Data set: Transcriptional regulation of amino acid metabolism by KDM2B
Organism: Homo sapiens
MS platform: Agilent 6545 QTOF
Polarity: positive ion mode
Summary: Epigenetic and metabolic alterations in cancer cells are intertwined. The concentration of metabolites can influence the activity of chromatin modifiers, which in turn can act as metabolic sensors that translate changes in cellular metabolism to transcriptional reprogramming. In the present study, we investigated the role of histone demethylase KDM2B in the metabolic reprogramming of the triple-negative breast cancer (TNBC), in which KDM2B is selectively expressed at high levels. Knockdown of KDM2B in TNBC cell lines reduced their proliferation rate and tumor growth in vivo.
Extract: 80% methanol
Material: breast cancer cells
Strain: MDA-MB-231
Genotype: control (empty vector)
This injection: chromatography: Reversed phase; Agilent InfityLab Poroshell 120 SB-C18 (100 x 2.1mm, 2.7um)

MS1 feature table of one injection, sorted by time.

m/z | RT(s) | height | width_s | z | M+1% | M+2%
321.1283 | 108 | 1.5e5 | 5 | - | - | -
344.0905 | 109 | 1.2e6 | 5 | 1 | 15 | -
291.9504 | 109 | 3.3e5 | 7 | - | - | -
155.0812 | 110 | 5.5e5 | 3 | - | - | -
606.9185 | 110 | 4.9e5 | 28 | - | - | -
137.0706 | 110 | 2.9e5 | 21 | - | - | -
245.0759 | 110 | 2.6e5 | 4 | - | - | -
297.0834 | 110 | 1.6e5 | 4 | - | - | -
267.1005 | 110 | 9.4e5 | 3 | - | - | -
304.1128 | 110 | 5.2e5 | 4 | 1 | 13 | -
187.1257 | 110 | 4.8e5 | 29 | - | - | -
291.0816 | 110 | 3.3e5 | 5 | - | - | -
332.0745 | 110 | 2.6e5 | 4 | - | - | -
208.0631 | 110 | 2.4e5 | 3 | - | - | -
125.0707 | 110 | 2.3e5 | 3 | - | - | -
151.0750 | 110 | 1.9e5 | 92 | - | - | -
281.1158 | 110 | 1.8e5 | 3 | - | - | -
234.0966 | 111 | 1.4e6 | 5 | - | - | -
174.1121 | 111 | 6.3e5 | 3 | - | - | -
248.1483 | 111 | 5.9e5 | 3 | - | - | -
118.9789 | 112 | 3.1e5 | 31 | - | - | -
158.0809 | 112 | 2.1e5 | 19 | - | - | -
175.0896 | 113 | 1.1e6 | 29 | 1 | 8 | -
303.1844 | 113 | 4.9e5 | 9 | - | - | -
436.1481 | 113 | 4.7e5 | 5 | 1 | 14 | -
114.0913 | 113 | 3.2e5 | 11 | - | - | -
297.1107 | 113 | 2.8e5 | 4 | 1 | 10 | -
98.0603 | 113 | 1.5e5 | 135 | - | - | -
523.0535 | 113 | 1.5e5 | 6 | - | - | -
134.0597 | 113 | 5.1e5 | 4 | - | - | -
154.0859 | 113 | 3.8e5 | 4 | - | - | -
195.0808 | 113 | 1.5e5 | 3 | - | - | -
483.9901 | 113 | 1.5e5 | 23 | - | - | -
590.4765 | 114 | 4.3e5 | 5 | 1 | 44 | 11
523.9973 | 114 | 4.0e5 | 31 | - | - | -
167.9712 | 114 | 3.6e5 | 6 | - | - | -
290.1338 | 114 | 3.5e5 | 5 | - | - | -
348.0690 | 114 | 2.8e5 | 10 | - | - | -
173.0282 | 114 | 2.7e5 | 13 | - | - | -
175.9847 | 114 | 2.6e5 | 39 | - | - | -
187.0074 | 114 | 2.4e5 | 11 | - | - | -
209.0961 | 114 | 2.2e5 | 4 | - | - | -
162.9684 | 114 | 2.1e5 | 9 | - | - | -
526.9532 | 114 | 1.6e5 | 15 | - | - | -
328.1054 | 115 | 1.2e6 | 6 | 1 | 12 | -
380.1109 | 115 | 1.1e6 | 6 | - | - | -
310.0950 | 115 | 8.1e5 | 6 | 1 | 13 | -
161.9690 | 115 | 1.7e5 | 22 | - | - | -
278.5719 | 115 | 1.7e5 | 6 | - | - | -
104.1072 | 115 | 5.2e5 | 8 | - | - | -
202.1798 | 115 | 2.8e5 | 4 | - | - | -
156.0765 | 116 | 1.3e6 | 4 | - | - | -
96.0423 | 116 | 6.3e5 | 6 | - | - | -
124.0967 | 116 | 5.3e5 | 3 | - | - | -
107.0703 | 116 | 3.0e5 | 6 | - | - | -
129.1023 | 116 | 2.9e5 | 6 | - | - | -
314.0834 | 117 | 9.9e5 | 7 | - | - | -
104.0707 | 117 | 3.3e5 | 7 | - | - | -
89.0794 | 117 | 2.0e5 | 29 | - | - | -
175.1073 | 118 | 1.2e6 | 3 | 1 | 12 | -
260.9920 | 118 | 1.0e6 | 6 | - | - | -
229.9739 | 118 | 9.7e5 | 7 | - | - | -
359.0160 | 118 | 6.4e5 | 4 | 1 | 8 | -
431.4466 | 118 | 5.7e5 | 243 | - | - | -
797.2443 | 118 | 4.9e5 | 3 | 1 | 45 | -
303.0558 | 118 | 4.3e5 | 6 | 1 | 16 | -
426.0967 | 118 | 4.2e5 | 10 | 1 | 17 | -
274.9713 | 118 | 4.2e5 | 7 | - | - | -
410.1162 | 118 | 4.0e5 | 4 | 1 | 15 | -
265.0844 | 118 | 3.3e5 | 6 | 1 | 14 | -
404.0137 | 118 | 3.3e5 | 5 | - | - | -
358.0084 | 118 | 2.8e5 | 4 | - | - | -
262.0005 | 118 | 2.6e5 | 7 | - | - | -
360.1394 | 118 | 2.6e5 | 6 | - | - | -
442.0531 | 118 | 1.8e5 | 3 | - | - | -
379.1270 | 118 | 1.8e5 | 8 | - | - | -
246.0277 | 118 | 1.6e5 | 7 | - | - | -
246.9765 | 118 | 1.5e5 | 7 | - | - | -
539.1601 | 118 | 1.5e5 | 3 | - | - | -
190.1070 | 119 | 1.4e6 | 3 | - | - | -
187.1072 | 119 | 8.8e5 | 3 | - | - | -
440.0951 | 119 | 7.1e5 | 10 | - | - | -
168.0052 | 119 | 3.6e5 | 3 | - | - | -
343.0442 | 119 | 2.5e5 | 5 | - | - | -
201.1228 | 119 | 1.6e5 | 13 | - | - | -
139.0498 | 119 | 4.3e5 | 4 | - | - | -
113.0597 | 119 | 1.7e5 | 17 | - | - | -
184.0575 | 120 | 1.0e6 | 3 | - | - | -
487.1157 | 120 | 8.4e5 | 4 | 1 | 20 | 7
232.0122 | 120 | 2.8e5 | 7 | - | - | -
315.0770 | 120 | 1.6e5 | 3 | - | - | -
446.0836 | 121 | 9.0e5 | 9 | 1 | 17 | -
208.0632 | 121 | 6.4e5 | 4 | - | - | -
204.1339 | 121 | 3.4e5 | 3 | - | - | -
327.0073 | 121 | 2.0e5 | 31 | - | - | -
207.1334 | 121 | 2.0e5 | 3 | - | - | -
149.9606 | 122 | 6.2e5 | 4 | - | - | -
181.0525 | 122 | 3.8e5 | 4 | - | - | -
172.9765 | 122 | 2.3e5 | 4 | - | - | -
437.1328 | 122 | 1.7e5 | 5 | - | - | -
247.0914 | 122 | 1.6e5 | 7 | - | - | -
312.0672 | 122 | 5.6e5 | 5 | - | - | -
341.0939 | 122 | 1.6e5 | 3 | - | - | -
319.1124 | 123 | 2.7e5 | 3 | - | - | -
178.0857 | 123 | 1.7e5 | 8 | - | - | -
323.0895 | 124 | 3.7e5 | 6 | - | - | -
265.1110 | 124 | 1.9e5 | 8 | - | - | -
587.0360 | 124 | 1.5e5 | 6 | - | - | -
338.1009 | 124 | 4.0e5 | 5 | - | - | -
251.1232 | 124 | 3.8e5 | 6 | 1 | 10 | -
184.0728 | 124 | 3.4e5 | 11 | - | - | -
322.1055 | 124 | 3.2e5 | 3 | - | - | -
340.0796 | 124 | 2.7e5 | 4 | - | - | -
297.1078 | 124 | 2.4e5 | 4 | - | - | -
304.1494 | 124 | 2.3e5 | 4 | - | - | -
87.0444 | 124 | 1.8e5 | 6 | - | - | -
420.5871 | 124 | 1.7e5 | 4 | 2 | 58 | -
335.0418 | 124 | 1.7e5 | 6 | - | - | -
102.0551 | 125 | 1.2e6 | 3 | - | - | -
635.1400 | 125 | 1.1e6 | 6 | 1 | 23 | 10
144.0651 | 125 | 7.1e5 | 13 | - | - | -
153.0403 | 125 | 4.7e5 | 4 | - | - | -
288.9868 | 125 | 4.6e5 | 6 | - | - | -
289.9949 | 125 | 4.6e5 | 6 | 1 | 8 | 14
334.0415 | 125 | 4.3e5 | 6 | 2 | 31 | -
666.0680 | 125 | 3.3e5 | 6 | - | - | -
667.0771 | 125 | 3.3e5 | 6 | 1 | 33 | 44
274.0223 | 125 | 2.3e5 | 5 | - | - | -
277.1387 | 125 | 2.1e5 | 6 | 1 | 15 | -
417.0914 | 125 | 1.9e5 | 4 | - | - | -
639.6135 | 125 | 1.6e5 | 4 | 2 | 79 | -
919.2332 | 125 | 1.5e5 | 3 | 2 | 57 | -
429.1169 | 126 | 3.6e5 | 3 | 2 | 33 | -
267.0582 | 126 | 3.3e5 | 3 | - | - | -
326.0557 | 126 | 2.8e5 | 6 | - | - | -
85.0288 | 126 | 2.5e5 | 5 | - | - | -
234.0340 | 126 | 1.7e5 | 6 | - | - | -
333.5377 | 126 | 1.6e5 | 5 | - | - | -
365.2541 | 126 | 1.6e5 | 6 | 1 | 28 | -
290.1338 | 126 | 2.8e5 | 5 | - | - | -
248.1484 | 126 | 2.6e5 | 4 | - | - | -
386.0989 | 126 | 2.0e5 | 4 | - | - | -
230.1854 | 127 | 6.8e5 | 6 | 1 | 12 | -
248.0307 | 127 | 4.6e5 | 4 | - | - | -
266.0418 | 127 | 2.9e5 | 4 | - | - | -
114.0913 | 127 | 2.8e5 | 8 | - | - | -
280.0574 | 127 | 1.8e5 | 5 | - | - | -
408.1971 | 128 | 1.1e6 | 4 | 1 | 20 | -
210.0427 | 129 | 1.3e6 | 6 | 1 | 7 | -
264.0705 | 129 | 1.8e5 | 5 | - | - | -
232.0246 | 129 | 1.6e5 | 5 | - | - | -
540.2025 | 129 | 4.3e5 | 4 | 1 | 29 | -
533.1220 | 129 | 3.6e5 | 4 | 1 | 22 | -
207.1333 | 129 | 1.7e5 | 4 | - | - | -
155.1063 | 129 | 1.5e5 | 38 | - | - | -
339.1027 | 130 | 4.1e5 | 6 | 1 | 14 | -
360.0323 | 130 | 3.6e5 | 6 | 1 | 11 | -
301.0515 | 130 | 3.3e5 | 6 | 1 | 10 | 11
276.0709 | 130 | 2.7e5 | 6 | - | - | -
258.0604 | 130 | 2.1e5 | 4 | - | - | -
304.0651 | 131 | 1.1e6 | 6 | - | - | -
665.1281 | 131 | 9.4e5 | 4 | 1 | 26 | -
118.0862 | 131 | 8.4e5 | 85 | - | - | -
660.1733 | 131 | 5.3e5 | 4 | 1 | 26 | 11
420.9928 | 131 | 4.0e5 | 6 | 1 | 21 | -
437.1324 | 131 | 3.6e5 | 5 | 1 | 22 | -
128.0703 | 131 | 2.9e5 | 8 | - | - | -
286.0552 | 131 | 2.1e5 | 6 | - | - | -
375.9953 | 131 | 1.5e5 | 6 | 1 | 14 | 38
367.1333 | 131 | 6.3e5 | 4 | 1 | 15 | -
318.1653 | 131 | 2.9e5 | 4 | 1 | 14 | -
295.0947 | 131 | 2.9e5 | 5 | 1 | 11 | -
366.0398 | 131 | 1.6e5 | 6 | - | - | -
277.0842 | 132 | 2.3e5 | 4 | - | - | -
205.1178 | 132 | 2.1e5 | 4 | - | - | -
335.0948 | 132 | 1.6e5 | 5 | - | - | -
220.0810 | 133 | 6.1e5 | 4 | - | - | -
119.0855 | 133 | 3.7e5 | 30 | - | - | -
89.0713 | 133 | 2.4e5 | 6 | - | - | -
120.9807 | 133 | 4.2e5 | 33 | - | - | -
194.1170 | 133 | 4.0e5 | 26 | - | - | -
350.1550 | 133 | 2.9e5 | 3 | - | - | -
185.1641 | 134 | 4.3e5 | 5 | - | - | -
505.0816 | 134 | 1.6e5 | 7 | - | - | -
327.0792 | 135 | 6.3e5 | 6 | 1 | 11 | -
208.0631 | 135 | 5.0e5 | 5 | - | - | -
104.1071 | 135 | 5.0e5 | 15 | - | - | -
503.1505 | 136 | 7.0e5 | 4 | 1 | 22 | -
174.1273 | 136 | 2.9e5 | 16 | - | - | -
269.1599 | 136 | 2.6e5 | 4 | - | - | -
161.9689 | 136 | 1.9e5 | 5 | - | - | -
221.0915 | 136 | 1.8e5 | 3 | - | - | -
371.1443 | 136 | 1.5e5 | 6 | - | - | -
266.0327 | 136 | 4.7e5 | 6 | 1 | 12 | -
407.1098 | 136 | 4.3e5 | 4 | 1 | 18 | -
226.0446 | 136 | 2.6e5 | 6 | - | - | -
222.0788 | 136 | 2.4e5 | 4 | - | - | -
342.0717 | 136 | 2.1e5 | 5 | - | - | -
375.2227 | 136 | 1.6e5 | 3 | - | - | -
94.0416 | 136 | 1.6e5 | 3 | - | - | -
282.0047 | 137 | 7.7e5 | 6 | 1 | 12 | 29
121.0647 | 137 | 7.2e5 | 3 | - | - | -
313.0238 | 137 | 5.0e5 | 6 | 1 | 19 | -
220.0363 | 137 | 4.1e5 | 4 | - | - | -
227.1380 | 137 | 3.6e5 | 6 | - | - | -
462.0700 | 137 | 3.5e5 | 4 | 1 | 44 | -
107.0491 | 137 | 3.0e5 | 5 | - | - | -
415.1389 | 137 | 2.6e5 | 3 | - | - | -
423.1051 | 137 | 2.2e5 | 5 | - | - | -
586.1529 | 137 | 1.8e5 | 9 | - | - | -
417.0726 | 137 | 1.5e5 | 3 | - | - | -
477.1462 | 138 | 3.9e5 | 3 | - | - | -
109.0649 | 138 | 2.1e5 | 3 | - | - | -
143.1064 | 138 | 1.7e5 | 14 | - | - | -
280.9966 | 138 | 1.5e5 | 5 | - | - | -
689.0747 | 138 | 1.5e5 | 5 | - | - | -
296.0722 | 138 | 1.5e6 | 4 | 1 | 11 | 10
262.0369 | 138 | 3.4e5 | 6 | - | - | -
318.0540 | 138 | 2.5e5 | 3 | - | - | -
189.1229 | 138 | 2.2e5 | 5 | - | - | -
149.0957 | 138 | 1.7e5 | 27 | - | - | -
352.1164 | 139 | 7.2e5 | 4 | 1 | 13 | -
366.1314 | 139 | 3.6e5 | 3 | - | - | -
283.2626 | 139 | 2.2e5 | 291 | 1 | 23 | -
360.0825 | 140 | 5.9e5 | 6 | - | - | -
241.1537 | 140 | 3.0e5 | 27 | - | - | -
775.2101 | 140 | 2.9e5 | 5 | 1 | 27 | -
247.1283 | 140 | 2.9e5 | 5 | - | - | -
313.1380 | 140 | 2.8e5 | 4 | - | - | -
177.1228 | 141 | 1.0e6 | 5 | 1 | 8 | -
114.0549 | 141 | 6.0e5 | 6 | - | - | -
405.1423 | 141 | 2.9e5 | 4 | 1 | 19 | -
246.1439 | 141 | 1.7e5 | 4 | - | - | -
154.0469 | 142 | 9.3e5 | 5 | - | - | -
158.0809 | 143 | 2.8e5 | 4 | - | - | -
259.0917 | 143 | 2.5e5 | 5 | - | - | -
156.1380 | 143 | 1.2e6 | 5 | - | - | -
133.0791 | 143 | 9.4e5 | 41 | - | - | -
190.9994 | 144 | 1.6e5 | 4 | - | - | -
323.0629 | 145 | 3.1e5 | 4 | 1 | 10 | -
120.9807 | 145 | 4.4e5 | 90 | - | - | -
437.1327 | 145 | 2.3e5 | 5 | 1 | 18 | -
362.1004 | 146 | 2.6e5 | 5 | 1 | 14 | -
233.1128 | 146 | 2.4e5 | 4 | - | - | -
123.0551 | 148 | 1.3e6 | 39 | - | - | -
104.1071 | 148 | 3.7e5 | 24 | - | - | -
238.0737 | 148 | 1.9e5 | 5 | - | - | -
464.3720 | 148 | 1.6e5 | 47 | - | - | -
322.1055 | 149 | 9.1e5 | 6 | - | - | -
102.9704 | 149 | 5.0e5 | 135 | - | - | -
219.1335 | 149 | 4.8e5 | 4 | - | - | -
136.9528 | 149 | 4.1e5 | 65 | - | - | -
143.0812 | 150 | 1.1e6 | 7 | - | - | -
156.0649 | 150 | 2.8e5 | 3 | - | - | -
323.0894 | 150 | 6.5e5 | 6 | 1 | 9 | -
157.0968 | 150 | 5.7e5 | 6 | - | - | -
247.1282 | 150 | 5.6e5 | 5 | - | - | -
125.0707 | 150 | 5.0e5 | 8 | - | - | -
177.0420 | 150 | 3.2e5 | 10 | - | - | -
260.1601 | 150 | 3.0e5 | 3 | - | - | -
159.9687 | 150 | 2.8e5 | 118 | - | - | -
394.0909 | 150 | 1.7e5 | 5 | 1 | 13 | -
237.0864 | 150 | 1.5e5 | 3 | - | - | -
180.1015 | 151 | 4.7e5 | 5 | - | - | -
176.0372 | 152 | 7.3e5 | 6 | - | - | -
311.1231 | 152 | 5.9e5 | 5 | 1 | 25 | -
177.1593 | 152 | 1.6e5 | 8 | - | - | -
220.0811 | 152 | 1.4e6 | 6 | 1 | 10 | -
119.0855 | 152 | 4.1e5 | 542 | - | - | -
277.0236 | 152 | 3.3e5 | 7 | - | - | -
242.0628 | 152 | 2.1e5 | 6 | - | - | -
351.1754 | 153 | 6.5e5 | 4 | - | - | -
115.0753 | 153 | 4.7e5 | 7 | - | - | -
285.1775 | 153 | 4.3e5 | 3 | - | - | -
216.0537 | 153 | 3.0e5 | 6 | - | - | -
191.1455 | 153 | 2.8e5 | 40 | - | - | -
106.0500 | 153 | 2.4e5 | 93 | - | - | -
147.0760 | 153 | 2.0e5 | 27 | - | - | -
347.1483 | 153 | 1.8e5 | 4 | - | - | -
232.0258 | 154 | 6.2e5 | 6 | - | - | -
362.1121 | 154 | 4.2e5 | 4 | - | - | -
238.1067 | 154 | 3.5e5 | 6 | - | - | -
447.2007 | 154 | 3.5e5 | 4 | 1 | 39 | -
90.9480 | 154 | 3.1e5 | 115 | - | - | -
234.0264 | 154 | 2.1e5 | 6 | - | - | -
578.2956 | 154 | 2.0e5 | 3 | - | - | -
432.2372 | 154 | 1.9e5 | 4 | - | - | -
437.1329 | 154 | 1.6e5 | 3 | - | - | -
483.1783 | 154 | 1.6e5 | 3 | - | - | -
363.1205 | 155 | 2.5e5 | 5 | - | - | -
361.1056 | 155 | 2.0e5 | 5 | - | - | -
416.4160 | 155 | 1.7e5 | 34 | - | - | -
148.9757 | 155 | 2.3e5 | 34 | - | - | -
249.0287 | 155 | 1.6e5 | 6 | - | - | -
192.0862 | 157 | 7.1e5 | 4 | - | - | -
254.1015 | 157 | 3.2e5 | 5 | - | - | -
487.1158 | 157 | 3.0e5 | 6 | - | - | -
314.0909 | 157 | 2.1e5 | 4 | - | - | -
158.1535 | 157 | 1.6e5 | 16 | - | - | -
333.1646 | 157 | 1.6e5 | 3 | - | - | -
129.0909 | 157 | 1.5e5 | 116 | - | - | -
294.0997 | 158 | 2.6e5 | 4 | - | - | -
295.0951 | 158 | 1.7e5 | 8 | - | - | -
149.9606 | 159 | 8.2e5 | 107 | - | - | -
136.0614 | 159 | 5.1e5 | 19 | - | - | -
508.1705 | 159 | 3.2e5 | 6 | 1 | 18 | -
162.9683 | 159 | 2.4e5 | 67 | - | - | -
180.0861 | 159 | 1.6e5 | 10 | - | - | -
207.9657 | 159 | 1.5e5 | 87 | - | - | -
202.0702 | 159 | 8.3e5 | 6 | 1 | 10 | -
233.1491 | 159 | 7.0e5 | 5 | 1 | 10 | -
247.1282 | 159 | 4.6e5 | 4 | - | - | -
156.0649 | 159 | 1.7e5 | 6 | - | - | -
150.9685 | 160 | 1.4e6 | 130 | - | - | -
435.2080 | 162 | 2.4e5 | 5 | - | - | -
291.1175 | 162 | 2.2e5 | 6 | 1 | 16 | -
364.1162 | 163 | 2.7e5 | 6 | - | - | -
177.1594 | 163 | 1.6e5 | 8 | - | - | -
263.0446 | 164 | 7.8e5 | 7 | - | - | -
285.1775 | 164 | 2.2e5 | 5 | - | - | -
95.0858 | 164 | 1.9e5 | 93 | - | - | -
347.1487 | 164 | 1.6e5 | 6 | - | - | -
216.0537 | 164 | 2.2e5 | 8 | - | - | -
578.2962 | 164 | 1.6e5 | 4 | - | - | -
232.0258 | 165 | 6.5e5 | 7 | - | - | -
362.1127 | 165 | 4.9e5 | 6 | - | - | -
759.2176 | 165 | 4.3e5 | 3 | 1 | 35 | -
277.0237 | 165 | 3.7e5 | 6 | - | - | -
363.1209 | 165 | 3.1e5 | 5 | - | - | -
447.2010 | 165 | 3.0e5 | 3 | - | - | -
234.0264 | 165 | 2.2e5 | 6 | - | - | -
448.2092 | 165 | 1.6e5 | 4 | - | - | -
319.1124 | 166 | 5.2e5 | 6 | 1 | 17 | -
564.1180 | 166 | 2.7e5 | 3 | 1 | 58 | -
267.2673 | 166 | 1.8e5 | 668 | - | - | -
781.1966 | 166 | 1.8e5 | 3 | - | - | -
184.0728 | 166 | 1.6e5 | 31 | - | - | -
254.1016 | 166 | 1.0e6 | 5 | 1 | 12 | -
292.1022 | 166 | 3.2e5 | 6 | - | - | -
104.0707 | 167 | 2.3e5 | 5 | - | - | -
107.0524 | 168 | 3.8e5 | 6 | - | - | -
481.1048 | 168 | 3.6e5 | 5 | 1 | 26 | -
343.0929 | 168 | 2.9e5 | 5 | 2 | 33 | -
223.9790 | 169 | 5.3e5 | 6 | - | - | -
295.0950 | 171 | 4.4e5 | 4 | - | - | -
362.0852 | 171 | 3.7e5 | 4 | 1 | 11 | -
288.0640 | 171 | 2.8e5 | 4 | - | - | -
146.0807 | 173 | 1.3e6 | 5 | - | - | -
204.1223 | 173 | 4.6e5 | 6 | 1 | 10 | -
191.1386 | 173 | 4.0e5 | 4 | - | - | -
152.0563 | 174 | 1.1e6 | 4 | - | - | -
177.9555 | 175 | 5.2e5 | 129 | - | - | -
186.0757 | 175 | 3.0e5 | 6 | - | - | -
552.1784 | 175 | 1.9e5 | 4 | 1 | 21 | -
291.0689 | 175 | 1.4e6 | 5 | 1 | 10 | -
537.1670 | 175 | 1.4e6 | 4 | 1 | 23 | 5
333.5686 | 175 | 6.6e5 | 6 | 2 | 25 | -
261.1439 | 175 | 4.7e5 | 4 | - | - | -
559.1507 | 175 | 3.7e5 | 4 | 1 | 24 | -
369.0119 | 175 | 2.2e5 | 5 | 1 | 11 | 14
400.0304 | 175 | 2.1e5 | 5 | 1 | 16 | -
307.0426 | 175 | 2.1e5 | 5 | - | - | -
666.1300 | 176 | 1.4e6 | 6 | 1 | 23 | 7
508.1705 | 176 | 2.9e5 | 5 | - | - | -
313.0944 | 176 | 2.5e5 | 5 | - | - | -
445.1823 | 177 | 1.7e5 | 4 | 1 | 21 | -
131.9611 | 177 | 1.6e5 | 80 | - | - | -
131.0699 | 178 | 1.6e5 | 5 | - | - | -
160.0751 | 178 | 6.9e5 | 4 | - | - | -
177.1016 | 178 | 4.7e5 | 4 | - | - | -
167.9712 | 180 | 4.7e5 | 103 | - | - | -
191.9714 | 180 | 3.1e5 | 209 | - | - | -
235.6335 | 180 | 1.7e5 | 8 | - | - | -
221.0917 | 180 | 4.6e5 | 4 | - | - | -
203.1383 | 180 | 3.6e5 | 4 | - | - | -
251.0685 | 182 | 5.6e5 | 4 | 1 | 8 | 4
330.0588 | 182 | 3.1e5 | 4 | - | - | -
161.9808 | 182 | 2.7e5 | 44 | - | - | -
509.1544 | 182 | 2.1e5 | 6 | 1 | 22 | -
669.1854 | 182 | 1.7e5 | 6 | 1 | 31 | -
158.1535 | 182 | 1.7e5 | 23 | - | - | -
337.0803 | 183 | 4.4e5 | 4 | 1 | 9 | -
276.1437 | 183 | 4.2e5 | 17 | - | - | -
335.0949 | 183 | 3.4e5 | 7 | 2 | 30 | -
193.9865 | 183 | 2.4e5 | 52 | - | - | -
176.0914 | 183 | 2.4e5 | 6 | - | - | -
307.0821 | 183 | 1.8e5 | 5 | - | - | -
194.1172 | 184 | 4.7e5 | 17 | - | - | -
316.1498 | 184 | 1.5e5 | 10 | - | - | -
221.1486 | 185 | 6.4e5 | 5 | 1 | 10 | -
144.0651 | 185 | 4.7e5 | 6 | - | - | -
198.2087 | 185 | 4.3e5 | 110 | - | - | -
162.0580 | 185 | 3.6e5 | 4 | - | - | -
375.1140 | 185 | 2.5e5 | 4 | 1 | 16 | -
152.9688 | 185 | 1.7e5 | 142 | - | - | -
542.1639 | 187 | 2.7e5 | 5 | 1 | 25 | -
384.0830 | 187 | 1.9e5 | 5 | - | - | -
239.1056 | 188 | 3.7e5 | 5 | 1 | 12 | -
216.0295 | 188 | 3.1e5 | 4 | - | - | -
148.0423 | 188 | 1.8e5 | 4 | - | - | -
